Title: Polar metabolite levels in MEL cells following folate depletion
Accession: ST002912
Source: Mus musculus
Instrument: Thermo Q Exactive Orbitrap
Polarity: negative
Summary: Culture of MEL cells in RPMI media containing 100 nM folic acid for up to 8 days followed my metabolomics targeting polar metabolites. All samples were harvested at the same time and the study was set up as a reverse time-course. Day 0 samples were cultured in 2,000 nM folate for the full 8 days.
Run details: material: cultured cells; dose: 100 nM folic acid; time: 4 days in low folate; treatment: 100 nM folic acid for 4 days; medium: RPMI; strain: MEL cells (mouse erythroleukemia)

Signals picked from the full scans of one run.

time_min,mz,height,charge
7.48,129.030,3.0e4,-
7.52,135.945,2.7e5,-
7.52,100.041,7.2e4,-
7.52,261.007,5.6e4,-
7.52,98.967,5.4e4,-
7.52,216.033,4.2e4,-
7.52,191.091,3.9e4,-
7.52,160.062,3.8e4,-
7.52,140.072,3.7e4,-
7.52,201.077,3.7e4,-
7.52,112.041,3.7e4,-
7.52,145.051,3.7e4,-
7.52,144.067,3.5e4,-
7.52,228.206,3.3e4,-
7.52,323.023,2.5e4,-
7.55,101.025,5.3e5,-
7.55,194.992,3.0e5,-
7.55,326.189,9.6e4,-
7.55,256.992,7.9e4,-
7.55,187.109,6.8e4,-
7.55,137.987,6.2e4,-
7.55,138.942,6.0e4,-
7.55,124.041,5.1e4,-
7.55,168.051,5.0e4,-
7.55,227.093,5.0e4,-
7.55,80.012,4.5e4,-
7.55,269.213,4.4e4,-
7.55,129.059,3.9e4,-
7.55,242.221,3.4e4,-
7.55,239.130,2.9e4,-
7.55,190.949,2.7e4,-
7.59,151.062,5.3e4,-
7.59,221.155,5.3e4,-
7.59,279.234,3.4e4,-
7.59,820.576,3.1e4,-
7.63,76.970,4.0e5,-
7.63,129.025,1.0e5,-
7.63,244.047,6.2e4,-
7.63,302.137,5.5e4,-
7.63,117.056,4.6e4,-
7.63,303.037,4.2e4,-
7.63,205.036,3.3e4,-
7.63,188.021,3.3e4,-
7.63,127.015,3.2e4,-
7.63,155.072,3.0e4,-
7.63,172.002,2.6e4,-
7.67,202.049,4.1e5,1
7.67,420.146,3.8e5,1
7.67,189.091,3.1e5,-
7.67,186.087,2.6e5,-
7.67,261.062,2.4e5,-
7.67,354.084,7.5e4,-
7.67,218.023,6.8e4,-
7.67,282.253,5.8e4,-
7.67,284.268,5.6e4,-
7.67,376.066,4.8e4,-
7.67,163.041,4.7e4,-
7.67,179.036,4.3e4,-
7.67,174.041,3.8e4,-
7.67,349.032,3.7e4,-
7.67,133.087,3.6e4,-
7.67,214.834,3.1e4,-
7.67,188.093,2.6e4,-
7.71,204.088,3.6e5,-
7.71,212.076,3.2e5,-
7.71,116.960,3.1e5,-
7.71,96.978,2.9e5,-
7.71,125.901,1.1e5,-
7.71,300.040,1.0e5,-
7.71,191.027,9.0e4,-
7.71,266.071,7.7e4,-
7.71,242.042,6.1e4,-
7.71,372.095,6.0e4,-
7.71,135.046,5.0e4,-
7.71,228.051,4.7e4,-
7.71,173.082,4.5e4,-
7.71,238.128,4.1e4,-
7.71,382.122,3.9e4,-
7.71,248.974,3.8e4,-
7.71,138.988,3.6e4,-
7.71,459.328,3.5e4,-
7.71,252.069,2.9e4,-
7.71,485.205,2.7e4,-
7.74,95.980,4.3e5,-
7.74,144.976,2.7e5,-
7.74,71.014,2.6e5,-
7.74,297.047,1.1e5,-
7.74,105.936,1.1e5,-
7.74,94.993,1.0e5,-
7.74,94.984,6.0e4,-
7.74,309.174,5.3e4,-
7.74,185.083,4.6e4,-
7.74,140.072,4.5e4,-
7.74,362.104,3.9e4,-
7.74,293.035,3.7e4,-
7.74,136.034,3.7e4,-
7.74,213.016,3.6e4,-
7.74,312.009,3.5e4,-
7.74,249.150,3.5e4,-
7.74,85.005,3.4e4,-
7.74,189.077,3.2e4,-
7.74,403.064,3.2e4,-
7.74,123.057,3.0e4,-
7.78,127.999,2.1e5,-
7.78,96.985,7.6e4,-
7.78,341.074,5.6e4,-
7.78,237.078,4.6e4,-
7.78,407.064,4.1e4,-
7.78,128.971,3.4e4,-
7.78,190.932,3.1e4,-
7.78,231.013,3.0e4,-
7.78,168.955,2.9e4,-
7.78,205.092,2.8e4,-
7.82,149.046,3.1e5,-
7.82,336.328,1.1e5,-
7.82,392.049,1.1e5,-
7.82,129.024,9.6e4,-
7.82,232.925,9.5e4,-
7.82,305.033,9.2e4,-
7.82,412.111,6.9e4,-
7.82,72.970,5.7e4,-
7.82,158.083,5.0e4,-
7.82,257.968,4.8e4,-
7.82,274.021,3.6e4,-
7.82,433.196,3.3e4,-
7.86,122.968,2.2e5,-
7.86,219.176,1.5e5,-
7.86,137.941,1.0e5,-
7.86,188.940,8.0e4,-
7.86,222.045,6.2e4,-
7.86,167.058,5.9e4,-
7.86,194.906,4.4e4,-
7.86,219.034,4.2e4,-
7.86,235.171,4.2e4,-
7.86,340.204,4.0e4,-
7.86,237.009,3.9e4,-
7.90,384.052,4.3e5,-
7.90,156.944,9.1e4,-
7.90,116.929,8.6e4,-
7.90,80.965,8.0e4,-
7.90,134.047,6.2e4,-
7.90,259.130,5.7e4,-
7.90,126.020,4.7e4,-
7.90,250.948,4.4e4,-
7.90,113.036,3.8e4,-
7.90,207.015,3.6e4,-
7.90,279.234,3.2e4,-
7.90,365.056,2.9e4,-
7.94,248.701,1.8e5,-
7.94,125.900,1.0e5,-
7.94,170.997,8.9e4,-
7.94,191.028,8.7e4,-
7.94,245.044,7.6e4,-
7.94,174.017,7.3e4,-
7.94,152.535,6.5e4,-
7.94,215.013,6.1e4,-
7.94,94.984,5.8e4,-
7.94,315.024,5.5e4,-
7.94,192.040,5.3e4,-
7.94,402.549,5.1e4,-
7.94,296.027,4.5e4,-
7.94,499.571,4.4e4,-
7.94,205.160,4.3e4,-
7.94,238.129,3.6e4,-
7.94,206.047,3.5e4,-
7.94,89.794,3.4e4,-
7.94,190.950,3.1e4,-
7.94,314.031,2.9e4,-
7.97,321.047,3.1e5,1
7.97,96.978,2.7e5,-
7.97,425.059,1.9e5,-
7.97,381.544,1.5e5,1
7.97,344.037,1.3e5,-
7.97,259.005,9.2e4,-
7.97,399.101,8.6e4,-
7.97,414.541,7.5e4,-
7.97,127.040,7.4e4,-
7.97,830.105,6.5e4,-
7.97,173.958,5.5e4,-
7.97,423.042,4.7e4,-
7.97,192.973,3.9e4,-
7.97,234.043,3.4e4,-
7.97,503.197,2.9e4,-
8.01,378.135,5.9e4,-
8.01,323.063,4.7e4,-
8.01,117.056,4.0e4,-
8.01,189.041,3.8e4,-
8.01,138.988,3.7e4,-
8.01,109.041,3.6e4,-
8.01,237.077,3.2e4,-
8.05,264.055,3.1e5,1
8.05,152.981,2.7e5,-
8.05,383.116,1.7e5,-
8.05,130.051,1.3e5,-
8.05,385.053,1.2e5,-
8.05,212.018,1.0e5,-
8.05,348.089,5.5e4,-
8.05,131.018,4.8e4,-
8.05,140.979,4.7e4,-
8.05,364.120,4.6e4,-
